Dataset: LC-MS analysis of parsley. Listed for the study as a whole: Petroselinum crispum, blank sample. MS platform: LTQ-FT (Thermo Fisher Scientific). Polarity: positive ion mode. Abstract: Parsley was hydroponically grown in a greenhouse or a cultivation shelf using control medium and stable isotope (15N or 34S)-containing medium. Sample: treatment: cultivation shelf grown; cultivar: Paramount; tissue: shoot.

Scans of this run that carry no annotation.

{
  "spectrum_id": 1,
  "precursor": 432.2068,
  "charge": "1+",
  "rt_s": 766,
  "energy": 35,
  "mz_values": [148.068, 324.790, 270.143, 123.956, 414.198, 174.987, 289.001, 251.998, 345.191, 369.265],
  "intensity_values": [1000, 943, 692, 677, 392, 320, 294, 275, 231, 229]
}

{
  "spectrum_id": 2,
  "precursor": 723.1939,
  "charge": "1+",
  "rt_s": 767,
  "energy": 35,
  "mz_values": [650.753, 705.982, 481.535, 660.967, 544.144, 543.341],
  "intensity_values": [1000, 511, 285, 182, 103, 83]
}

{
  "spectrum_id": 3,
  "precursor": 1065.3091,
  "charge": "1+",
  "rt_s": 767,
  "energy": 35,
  "mz_values": [933.659, 844.128, 919.249, 787.133],
  "intensity_values": [1000, 734, 435, 191]
}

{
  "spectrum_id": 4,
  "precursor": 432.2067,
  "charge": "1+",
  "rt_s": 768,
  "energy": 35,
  "mz_values": [251.904, 148.046, 270.265, 123.857, 162.801, 145.103, 341.048, 342.813, 254.034, 264.770],
  "intensity_values": [1000, 956, 456, 414, 377, 368, 360, 348, 265, 260]
}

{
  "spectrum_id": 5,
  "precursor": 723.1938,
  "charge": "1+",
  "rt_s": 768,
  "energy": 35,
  "mz_values": [550.195, 381.112, 544.046, 706.327, 684.798],
  "intensity_values": [1000, 702, 645, 152, 135]
}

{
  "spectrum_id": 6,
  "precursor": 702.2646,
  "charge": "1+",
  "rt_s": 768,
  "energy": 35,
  "mz_values": [376.157, 644.561, 674.956],
  "intensity_values": [1000, 456, 184]
}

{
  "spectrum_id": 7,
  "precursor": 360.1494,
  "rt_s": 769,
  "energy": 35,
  "mz_values": [324.972, 342.853, 289.021, 306.724, 341.970, 324.190, 180.053, 162.954, 276.906, 198.041],
  "intensity_values": [1000, 620, 134, 119, 115, 105, 59, 55, 52, 49]
}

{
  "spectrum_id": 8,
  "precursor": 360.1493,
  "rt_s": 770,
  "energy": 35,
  "mz_values": [324.857, 342.818, 324.068, 288.795, 306.814, 198.077, 180.073, 144.984, 342.145, 258.854],
  "intensity_values": [1000, 665, 198, 162, 114, 103, 95, 65, 63, 49]
}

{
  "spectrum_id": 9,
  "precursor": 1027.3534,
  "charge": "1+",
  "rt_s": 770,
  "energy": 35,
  "mz_values": [680.835],
  "intensity_values": [1000]
}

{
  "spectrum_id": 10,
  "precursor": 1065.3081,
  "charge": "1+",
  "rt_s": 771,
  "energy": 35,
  "mz_values": [919.388, 933.568],
  "intensity_values": [1000, 512]
}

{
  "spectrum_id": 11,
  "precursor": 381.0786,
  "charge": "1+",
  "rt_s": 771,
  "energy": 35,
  "mz_values": [219.028, 200.994],
  "intensity_values": [1000, 708]
}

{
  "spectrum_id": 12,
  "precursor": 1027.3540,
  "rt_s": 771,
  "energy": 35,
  "mz_values": [875.062, 657.760, 981.898, 938.919],
  "intensity_values": [1000, 837, 690, 495]
}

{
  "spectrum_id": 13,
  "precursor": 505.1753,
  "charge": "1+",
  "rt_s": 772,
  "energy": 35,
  "mz_values": [335.442, 325.422, 310.547, 296.565, 372.146, 257.394, 253.975],
  "intensity_values": [1000, 644, 383, 185, 128, 127, 123]
}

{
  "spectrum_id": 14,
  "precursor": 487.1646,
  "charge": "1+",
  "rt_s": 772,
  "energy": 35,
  "mz_values": [325.025, 288.820, 271.023, 253.097, 324.175, 223.008, 163.039, 307.031, 428.234, 217.200],
  "intensity_values": [1000, 230, 151, 133, 117, 78, 66, 66, 55, 41]
}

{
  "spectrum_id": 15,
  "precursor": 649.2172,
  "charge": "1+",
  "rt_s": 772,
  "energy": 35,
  "mz_values": [578.326, 485.466, 269.725],
  "intensity_values": [1000, 319, 205]
}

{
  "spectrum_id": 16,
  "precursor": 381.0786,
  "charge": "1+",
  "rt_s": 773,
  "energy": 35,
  "mz_values": [219.036, 200.952, 204.124],
  "intensity_values": [1000, 667, 38]
}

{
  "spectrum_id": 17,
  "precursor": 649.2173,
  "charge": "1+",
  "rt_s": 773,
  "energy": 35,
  "mz_values": [367.716, 486.314, 519.553, 424.169, 631.626, 311.363, 605.373, 487.120, 604.496],
  "intensity_values": [1000, 689, 688, 674, 607, 432, 235, 217, 164]
}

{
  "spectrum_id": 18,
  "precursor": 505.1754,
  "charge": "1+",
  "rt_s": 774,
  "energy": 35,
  "mz_values": [170.038, 324.911, 445.035, 268.080, 301.673, 197.166],
  "intensity_values": [1000, 746, 425, 355, 343, 305]
}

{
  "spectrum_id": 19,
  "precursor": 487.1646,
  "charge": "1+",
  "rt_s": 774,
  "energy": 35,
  "mz_values": [325.016, 288.794, 287.884, 271.024, 162.971, 431.279, 192.946, 252.975, 450.235, 468.133],
  "intensity_values": [1000, 303, 120, 75, 75, 49, 48, 44, 43, 36]
}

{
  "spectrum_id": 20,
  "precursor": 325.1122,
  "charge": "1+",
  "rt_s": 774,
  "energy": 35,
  "mz_values": [269.156, 290.035, 289.357, 271.993, 270.233, 268.165, 162.907, 163.946, 144.971, 259.824],
  "intensity_values": [1000, 617, 320, 293, 275, 219, 134, 107, 104, 102]
}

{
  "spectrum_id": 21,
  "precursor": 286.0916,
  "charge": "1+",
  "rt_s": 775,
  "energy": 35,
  "mz_values": [123.960],
  "intensity_values": [1000]
}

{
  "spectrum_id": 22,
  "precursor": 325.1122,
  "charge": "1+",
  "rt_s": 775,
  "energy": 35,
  "mz_values": [289.972, 269.142, 272.026, 162.851, 268.187, 259.813, 288.899, 163.970, 270.101, 254.206],
  "intensity_values": [1000, 756, 333, 173, 147, 146, 136, 127, 122, 117]
}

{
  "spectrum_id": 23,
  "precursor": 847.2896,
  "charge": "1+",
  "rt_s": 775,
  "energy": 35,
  "mz_values": [548.934, 594.759],
  "intensity_values": [1000, 980]
}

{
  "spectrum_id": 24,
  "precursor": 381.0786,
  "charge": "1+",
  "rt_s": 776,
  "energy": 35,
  "mz_values": [219.024, 201.022, 201.935, 219.981],
  "intensity_values": [1000, 955, 115, 56]
}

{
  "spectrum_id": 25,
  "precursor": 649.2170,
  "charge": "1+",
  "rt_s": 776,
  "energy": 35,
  "mz_values": [325.212, 450.390, 516.798, 324.332, 258.915, 338.232, 486.772],
  "intensity_values": [1000, 890, 852, 650, 320, 282, 205]
}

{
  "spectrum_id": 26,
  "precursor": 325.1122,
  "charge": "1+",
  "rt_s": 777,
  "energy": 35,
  "mz_values": [288.801, 270.977, 162.866, 144.968, 259.011, 126.956, 268.142, 307.061, 253.115, 246.979],
  "intensity_values": [1000, 306, 251, 159, 126, 105, 87, 73, 70, 53]
}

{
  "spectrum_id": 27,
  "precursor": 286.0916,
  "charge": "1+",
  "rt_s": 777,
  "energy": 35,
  "mz_values": [123.926],
  "intensity_values": [1000]
}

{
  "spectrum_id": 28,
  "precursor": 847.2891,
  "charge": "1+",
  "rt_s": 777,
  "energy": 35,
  "mz_values": [741.856, 820.343, 801.071, 298.784, 369.888, 773.317],
  "intensity_values": [1000, 768, 490, 439, 437, 229]
}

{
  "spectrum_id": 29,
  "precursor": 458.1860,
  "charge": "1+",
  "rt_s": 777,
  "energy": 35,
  "mz_values": [134.059, 295.228, 277.881, 288.935, 404.167, 255.024, 324.984, 421.284, 367.059, 414.400],
  "intensity_values": [1000, 852, 273, 215, 207, 181, 168, 166, 110, 101]
}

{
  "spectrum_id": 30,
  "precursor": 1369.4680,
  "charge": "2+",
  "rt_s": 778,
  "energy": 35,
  "mz_values": [1076.229, 1323.528, 1218.198, 1044.139],
  "intensity_values": [1000, 813, 590, 280]
}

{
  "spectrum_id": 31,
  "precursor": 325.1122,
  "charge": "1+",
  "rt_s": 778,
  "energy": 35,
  "mz_values": [288.940, 271.010, 163.027, 288.316, 144.929, 258.766, 126.988, 252.988, 268.173, 306.997],
  "intensity_values": [1000, 452, 330, 323, 252, 208, 144, 119, 109, 96]
}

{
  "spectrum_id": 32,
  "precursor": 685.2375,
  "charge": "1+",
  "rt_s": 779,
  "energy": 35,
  "mz_values": [420.534, 558.555, 464.418],
  "intensity_values": [1000, 275, 145]
}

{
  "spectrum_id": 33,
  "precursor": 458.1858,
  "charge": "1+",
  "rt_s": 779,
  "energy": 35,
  "mz_values": [134.064, 295.976, 240.278, 341.417, 156.054, 440.347, 381.084],
  "intensity_values": [1000, 492, 444, 388, 254, 114, 85]
}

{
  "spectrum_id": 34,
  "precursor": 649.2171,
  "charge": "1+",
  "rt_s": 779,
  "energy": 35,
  "mz_values": [325.132, 631.689, 294.222, 607.589, 284.811, 323.083, 487.171, 288.865, 565.500, 329.276],
  "intensity_values": [1000, 747, 454, 399, 357, 324, 285, 276, 272, 236]
}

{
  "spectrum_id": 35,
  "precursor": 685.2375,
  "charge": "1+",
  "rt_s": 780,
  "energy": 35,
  "mz_values": [525.228, 352.698, 363.338, 544.628],
  "intensity_values": [1000, 77, 46, 39]
}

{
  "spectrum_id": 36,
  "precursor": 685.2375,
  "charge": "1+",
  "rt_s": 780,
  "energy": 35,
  "mz_values": [598.553, 640.748, 612.144, 656.997],
  "intensity_values": [1000, 449, 354, 281]
}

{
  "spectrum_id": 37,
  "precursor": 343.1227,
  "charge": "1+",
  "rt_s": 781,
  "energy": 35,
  "mz_values": [289.095, 211.023, 236.207, 180.197, 296.204, 311.937, 306.964, 328.385, 297.012, 145.058],
  "intensity_values": [1000, 584, 382, 365, 344, 235, 170, 157, 120, 118]
}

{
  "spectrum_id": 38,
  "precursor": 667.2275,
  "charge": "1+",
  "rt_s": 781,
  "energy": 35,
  "mz_values": [595.826],
  "intensity_values": [1000]
}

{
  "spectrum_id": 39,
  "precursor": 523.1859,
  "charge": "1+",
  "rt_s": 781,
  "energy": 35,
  "mz_values": [298.337, 270.328, 271.320, 504.687, 265.324, 342.815],
  "intensity_values": [1000, 831, 192, 62, 56, 41]
}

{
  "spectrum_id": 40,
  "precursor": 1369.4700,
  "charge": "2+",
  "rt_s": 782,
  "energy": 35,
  "mz_values": [1330.099, 1001.025, 1218.531, 926.530, 764.209],
  "intensity_values": [1000, 807, 410, 314, 283]
}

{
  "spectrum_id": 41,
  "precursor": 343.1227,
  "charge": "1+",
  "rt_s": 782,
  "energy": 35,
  "mz_values": [325.093, 324.342, 314.372, 288.785, 180.220, 270.944, 162.939, 189.159, 254.104, 259.087],
  "intensity_values": [1000, 472, 387, 231, 143, 135, 63, 60, 46, 42]
}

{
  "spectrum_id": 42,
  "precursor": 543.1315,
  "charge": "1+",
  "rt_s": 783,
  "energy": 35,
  "mz_values": [381.122, 363.198],
  "intensity_values": [1000, 203]
}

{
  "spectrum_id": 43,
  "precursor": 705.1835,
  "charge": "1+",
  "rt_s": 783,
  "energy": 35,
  "mz_values": [543.284, 525.228, 381.146, 363.204],
  "intensity_values": [1000, 304, 107, 58]
}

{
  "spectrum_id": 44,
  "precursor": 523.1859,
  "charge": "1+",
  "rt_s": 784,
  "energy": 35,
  "mz_values": [298.304, 296.315, 299.714, 343.067, 299.034, 462.701],
  "intensity_values": [1000, 119, 91, 61, 51, 32]
}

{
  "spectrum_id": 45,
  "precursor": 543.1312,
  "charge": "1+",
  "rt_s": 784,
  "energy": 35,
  "mz_values": [381.117, 363.069],
  "intensity_values": [1000, 294]
}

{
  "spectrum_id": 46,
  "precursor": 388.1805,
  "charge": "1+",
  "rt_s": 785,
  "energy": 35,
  "mz_values": [324.968, 288.969, 127.038, 225.915, 162.983, 144.905, 208.147, 324.363, 259.030, 370.061],
  "intensity_values": [1000, 725, 548, 471, 444, 437, 414, 156, 135, 81]
}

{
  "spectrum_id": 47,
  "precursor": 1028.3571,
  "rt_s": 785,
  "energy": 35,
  "mz_values": [735.726, 867.402, 773.756, 440.712],
  "intensity_values": [1000, 995, 478, 268]
}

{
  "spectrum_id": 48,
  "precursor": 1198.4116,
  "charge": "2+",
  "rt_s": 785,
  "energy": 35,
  "mz_values": [921.287, 914.912],
  "intensity_values": [1000, 918]
}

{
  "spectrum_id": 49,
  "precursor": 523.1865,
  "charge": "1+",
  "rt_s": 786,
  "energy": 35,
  "mz_values": [363.178, 354.202, 273.091],
  "intensity_values": [1000, 156, 42]
}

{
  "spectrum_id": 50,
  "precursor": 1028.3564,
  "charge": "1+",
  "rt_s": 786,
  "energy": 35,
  "mz_values": [867.522, 705.569, 967.167, 969.541, 849.496, 715.741, 909.290, 687.424, 699.639],
  "intensity_values": [1000, 232, 133, 131, 118, 86, 61, 52, 40]
}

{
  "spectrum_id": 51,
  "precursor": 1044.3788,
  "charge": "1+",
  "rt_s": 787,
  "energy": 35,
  "mz_values": [851.652, 873.241],
  "intensity_values": [1000, 523]
}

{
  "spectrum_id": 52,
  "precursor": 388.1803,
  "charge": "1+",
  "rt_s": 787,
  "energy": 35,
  "mz_values": [324.847, 288.884, 127.001, 162.912, 258.930, 226.030, 144.996, 208.000, 306.834, 342.827],
  "intensity_values": [1000, 652, 547, 419, 393, 324, 299, 242, 120, 87]
}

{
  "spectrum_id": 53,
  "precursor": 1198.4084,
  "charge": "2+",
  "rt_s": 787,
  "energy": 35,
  "mz_values": [954.052, 1034.332, 1962.749],
  "intensity_values": [1000, 263, 155]
}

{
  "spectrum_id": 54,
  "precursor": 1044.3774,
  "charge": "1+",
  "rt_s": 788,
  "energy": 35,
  "mz_values": [1044.172, 1043.485],
  "intensity_values": [1000, 736]
}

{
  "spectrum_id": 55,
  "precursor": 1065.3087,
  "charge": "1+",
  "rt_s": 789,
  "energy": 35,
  "mz_values": [809.850, 769.906, 1020.093],
  "intensity_values": [1000, 736, 425]
}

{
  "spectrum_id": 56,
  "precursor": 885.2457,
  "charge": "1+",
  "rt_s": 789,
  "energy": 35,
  "mz_values": [307.083, 723.559],
  "intensity_values": [1000, 289]
}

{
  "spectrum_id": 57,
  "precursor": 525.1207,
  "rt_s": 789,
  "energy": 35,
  "mz_values": [363.153],
  "intensity_values": [1000]
}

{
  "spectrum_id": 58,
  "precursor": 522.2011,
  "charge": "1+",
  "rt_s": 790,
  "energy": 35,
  "mz_values": [296.283, 299.219, 256.065, 426.191, 324.870, 312.367, 234.987, 504.735, 266.307, 297.016],
  "intensity_values": [1000, 498, 443, 335, 225, 211, 127, 99, 77, 60]
}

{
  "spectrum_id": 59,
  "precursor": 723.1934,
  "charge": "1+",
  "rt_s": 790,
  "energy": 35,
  "mz_values": [500.542, 563.347, 666.367],
  "intensity_values": [1000, 691, 270]
}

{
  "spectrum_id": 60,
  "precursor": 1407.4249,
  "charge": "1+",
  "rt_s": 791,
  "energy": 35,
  "mz_values": [1076.287, 1135.999, 1064.346, 1176.656, 1244.459],
  "intensity_values": [1000, 481, 417, 308, 181]
}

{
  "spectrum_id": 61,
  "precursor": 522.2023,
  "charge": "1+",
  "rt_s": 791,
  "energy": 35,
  "mz_values": [486.948, 336.661, 406.445, 272.264, 494.493, 284.354, 438.502, 504.801, 313.720, 366.994],
  "intensity_values": [1000, 718, 678, 602, 568, 395, 394, 393, 295, 196]
}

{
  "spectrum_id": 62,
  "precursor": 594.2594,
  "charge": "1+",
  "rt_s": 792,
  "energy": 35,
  "mz_values": [576.553, 486.999, 312.211, 534.311, 432.266, 413.232, 289.183, 311.069, 282.182, 564.666],
  "intensity_values": [1000, 735, 680, 644, 387, 364, 301, 294, 233, 159]
}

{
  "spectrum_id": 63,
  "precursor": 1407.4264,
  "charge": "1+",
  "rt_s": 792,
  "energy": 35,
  "mz_values": [1176.016, 924.149, 1276.109, 772.241, 1391.231, 1235.135],
  "intensity_values": [1000, 414, 389, 246, 199, 140]
}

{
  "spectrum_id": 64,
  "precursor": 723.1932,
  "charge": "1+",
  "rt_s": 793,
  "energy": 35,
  "mz_values": [501.511, 417.709, 679.421, 562.275, 666.400],
  "intensity_values": [1000, 916, 792, 414, 362]
}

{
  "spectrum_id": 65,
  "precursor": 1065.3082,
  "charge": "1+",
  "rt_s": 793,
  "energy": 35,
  "mz_values": [919.531, 1009.990, 845.601],
  "intensity_values": [1000, 546, 339]
}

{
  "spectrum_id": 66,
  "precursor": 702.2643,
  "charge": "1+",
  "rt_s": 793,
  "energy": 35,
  "mz_values": [467.786],
  "intensity_values": [1000]
}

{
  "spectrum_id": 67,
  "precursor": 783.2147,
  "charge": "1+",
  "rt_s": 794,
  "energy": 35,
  "mz_values": [563.367, 551.706, 532.764, 471.524],
  "intensity_values": [1000, 607, 389, 381]
}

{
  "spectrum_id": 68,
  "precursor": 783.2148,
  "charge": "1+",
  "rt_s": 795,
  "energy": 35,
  "mz_values": [621.175, 532.438],
  "intensity_values": [1000, 236]
}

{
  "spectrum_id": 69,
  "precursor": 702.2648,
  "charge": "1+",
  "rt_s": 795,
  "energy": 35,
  "mz_values": [377.376, 375.320, 612.898],
  "intensity_values": [1000, 750, 649]
}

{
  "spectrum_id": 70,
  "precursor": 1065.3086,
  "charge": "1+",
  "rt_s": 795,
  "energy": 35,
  "mz_values": [920.696, 1006.042, 661.888, 827.168, 919.490],
  "intensity_values": [1000, 365, 351, 343, 322]
}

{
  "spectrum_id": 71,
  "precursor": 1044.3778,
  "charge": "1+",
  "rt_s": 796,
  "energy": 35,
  "mz_values": [881.418, 941.432],
  "intensity_values": [1000, 536]
}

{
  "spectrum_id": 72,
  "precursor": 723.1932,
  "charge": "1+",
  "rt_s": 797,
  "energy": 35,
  "mz_values": [392.260, 652.118, 667.655],
  "intensity_values": [1000, 292, 196]
}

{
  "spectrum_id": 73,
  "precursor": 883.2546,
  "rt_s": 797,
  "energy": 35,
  "mz_values": [366.211, 452.433, 710.489],
  "intensity_values": [1000, 691, 226]
}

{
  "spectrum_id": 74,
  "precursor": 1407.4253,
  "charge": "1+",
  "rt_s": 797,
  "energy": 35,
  "mz_values": [1056.301, 1156.247, 824.225, 1275.831, 1279.084, 1296.194, 1063.866],
  "intensity_values": [1000, 566, 224, 199, 185, 102, 85]
}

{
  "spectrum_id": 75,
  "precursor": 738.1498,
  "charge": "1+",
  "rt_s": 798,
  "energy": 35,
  "mz_values": [640.252],
  "intensity_values": [1000]
}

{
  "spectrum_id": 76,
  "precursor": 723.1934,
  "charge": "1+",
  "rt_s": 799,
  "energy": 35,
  "mz_values": [665.813, 705.404],
  "intensity_values": [1000, 849]
}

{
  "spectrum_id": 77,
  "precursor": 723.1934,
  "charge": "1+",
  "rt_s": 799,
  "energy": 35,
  "mz_values": [550.025, 532.021, 513.944, 232.247, 379.052, 546.035, 553.301, 706.406, 570.807, 375.060],
  "intensity_values": [1000, 666, 372, 305, 189, 82, 61, 55, 48, 45]
}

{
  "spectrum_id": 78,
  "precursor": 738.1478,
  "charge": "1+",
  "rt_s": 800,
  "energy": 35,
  "mz_values": [569.874],
  "intensity_values": [1000]
}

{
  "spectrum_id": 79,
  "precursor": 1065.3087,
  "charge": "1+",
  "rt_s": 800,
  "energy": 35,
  "mz_values": [919.520, 901.420, 918.890, 831.810, 716.356, 844.323, 542.261, 1047.511, 920.254, 1019.158],
  "intensity_values": [1000, 144, 131, 127, 94, 84, 73, 70, 39, 39]
}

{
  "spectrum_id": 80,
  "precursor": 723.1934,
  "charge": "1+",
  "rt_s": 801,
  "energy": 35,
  "mz_values": [550.035, 514.204, 532.191, 379.020, 706.113, 571.126, 610.130],
  "intensity_values": [1000, 452, 290, 289, 164, 54, 32]
}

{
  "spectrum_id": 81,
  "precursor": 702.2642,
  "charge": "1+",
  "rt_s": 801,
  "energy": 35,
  "mz_values": [433.366, 570.207, 480.269, 394.661, 540.153],
  "intensity_values": [1000, 825, 615, 482, 342]
}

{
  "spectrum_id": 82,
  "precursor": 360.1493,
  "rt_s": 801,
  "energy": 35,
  "mz_values": [324.915, 343.004, 342.245, 289.004, 324.147, 306.962, 180.022, 162.932, 306.327, 126.889],
  "intensity_values": [1000, 578, 143, 139, 132, 94, 55, 49, 49, 48]
}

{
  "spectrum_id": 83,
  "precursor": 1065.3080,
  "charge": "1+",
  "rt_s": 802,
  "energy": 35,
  "mz_values": [919.481, 901.444, 698.237, 615.550, 903.392],
  "intensity_values": [1000, 177, 92, 42, 33]
}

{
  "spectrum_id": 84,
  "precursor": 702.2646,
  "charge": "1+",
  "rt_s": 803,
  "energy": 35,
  "mz_values": [478.768, 438.464, 684.087, 552.543, 480.379, 537.762, 629.436],
  "intensity_values": [1000, 876, 545, 392, 371, 307, 147]
}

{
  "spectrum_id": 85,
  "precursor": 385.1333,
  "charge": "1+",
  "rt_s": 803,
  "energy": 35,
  "mz_values": [192.971, 146.985, 156.998, 324.945, 366.125, 138.984, 295.001, 129.028, 367.168],
  "intensity_values": [1000, 83, 81, 72, 46, 42, 42, 39, 37]
}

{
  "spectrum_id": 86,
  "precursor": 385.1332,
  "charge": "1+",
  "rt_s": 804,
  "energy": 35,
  "mz_values": [192.939, 146.968, 325.056, 366.196, 367.073, 157.057, 289.028, 204.045, 128.990, 294.919],
  "intensity_values": [1000, 114, 56, 53, 52, 51, 47, 38, 36, 33]
}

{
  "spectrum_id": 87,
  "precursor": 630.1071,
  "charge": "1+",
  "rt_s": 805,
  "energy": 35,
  "mz_values": [394.106, 438.152, 437.341],
  "intensity_values": [1000, 711, 65]
}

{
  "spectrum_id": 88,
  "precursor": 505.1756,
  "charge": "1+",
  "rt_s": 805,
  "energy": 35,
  "mz_values": [486.340, 487.273, 470.389, 301.884, 399.147, 325.147, 439.256, 352.678, 342.250, 313.002],
  "intensity_values": [1000, 732, 472, 432, 354, 332, 332, 287, 287, 268]
}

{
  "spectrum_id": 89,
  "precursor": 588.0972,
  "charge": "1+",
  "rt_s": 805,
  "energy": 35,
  "mz_values": [425.905, 306.131, 396.025, 275.929, 569.339, 395.214, 366.195, 304.912, 570.312, 204.240],
  "intensity_values": [1000, 389, 302, 141, 60, 59, 45, 44, 41, 33]
}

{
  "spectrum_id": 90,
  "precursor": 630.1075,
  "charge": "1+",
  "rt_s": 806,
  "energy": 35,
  "mz_values": [394.177, 438.135, 437.299],
  "intensity_values": [1000, 568, 64]
}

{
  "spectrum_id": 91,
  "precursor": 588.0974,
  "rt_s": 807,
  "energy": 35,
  "mz_values": [425.940, 395.954, 306.111, 569.199, 276.049, 366.084, 570.384, 498.128, 395.309, 407.787],
  "intensity_values": [1000, 380, 332, 139, 114, 61, 48, 47, 46, 38]
}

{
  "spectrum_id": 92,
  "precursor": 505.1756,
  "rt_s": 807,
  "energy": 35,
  "mz_values": [313.098, 486.942, 488.247, 163.012, 324.958, 302.155, 359.319, 284.009, 398.822, 391.172],
  "intensity_values": [1000, 998, 586, 417, 395, 300, 279, 273, 234, 211]
}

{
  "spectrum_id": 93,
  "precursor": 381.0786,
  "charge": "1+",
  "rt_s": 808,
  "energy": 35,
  "mz_values": [201.011, 218.990, 220.085, 202.028, 364.192],
  "intensity_values": [1000, 838, 64, 59, 39]
}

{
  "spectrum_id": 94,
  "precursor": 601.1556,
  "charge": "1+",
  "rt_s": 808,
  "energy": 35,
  "mz_values": [409.098],
  "intensity_values": [1000]
}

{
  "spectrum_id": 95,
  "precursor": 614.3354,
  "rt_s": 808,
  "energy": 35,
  "mz_values": [443.209, 422.125, 444.025, 362.268, 269.176, 438.267, 532.411, 333.359],
  "intensity_values": [1000, 118, 86, 60, 50, 44, 43, 30]
}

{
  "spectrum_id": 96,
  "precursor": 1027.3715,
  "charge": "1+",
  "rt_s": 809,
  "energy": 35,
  "mz_values": [528.473, 432.301, 763.511, 693.601, 847.443, 715.401, 587.235, 570.378],
  "intensity_values": [1000, 800, 581, 568, 341, 335, 315, 181]
}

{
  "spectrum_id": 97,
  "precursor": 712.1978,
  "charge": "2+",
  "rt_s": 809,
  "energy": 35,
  "mz_values": [541.030, 693.912, 369.868, 678.772, 550.594, 738.738, 667.278, 592.001, 279.655, 515.237],
  "intensity_values": [1000, 127, 113, 99, 95, 93, 76, 68, 58, 48]
}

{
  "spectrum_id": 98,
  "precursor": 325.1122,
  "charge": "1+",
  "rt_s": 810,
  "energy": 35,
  "mz_values": [268.132, 269.172, 288.959, 315.802, 162.931, 306.990, 147.069, 144.925, 271.040, 212.067],
  "intensity_values": [1000, 202, 150, 71, 62, 41, 39, 38, 38, 38]
}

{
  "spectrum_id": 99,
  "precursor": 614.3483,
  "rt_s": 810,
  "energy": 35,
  "mz_values": [443.273, 353.275, 422.480, 452.364, 554.126, 360.971, 491.992, 433.419, 434.071, 450.946],
  "intensity_values": [1000, 180, 160, 153, 112, 80, 77, 69, 55, 52]
}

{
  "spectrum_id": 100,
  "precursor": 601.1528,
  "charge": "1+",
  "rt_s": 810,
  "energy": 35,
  "mz_values": [409.094],
  "intensity_values": [1000]
}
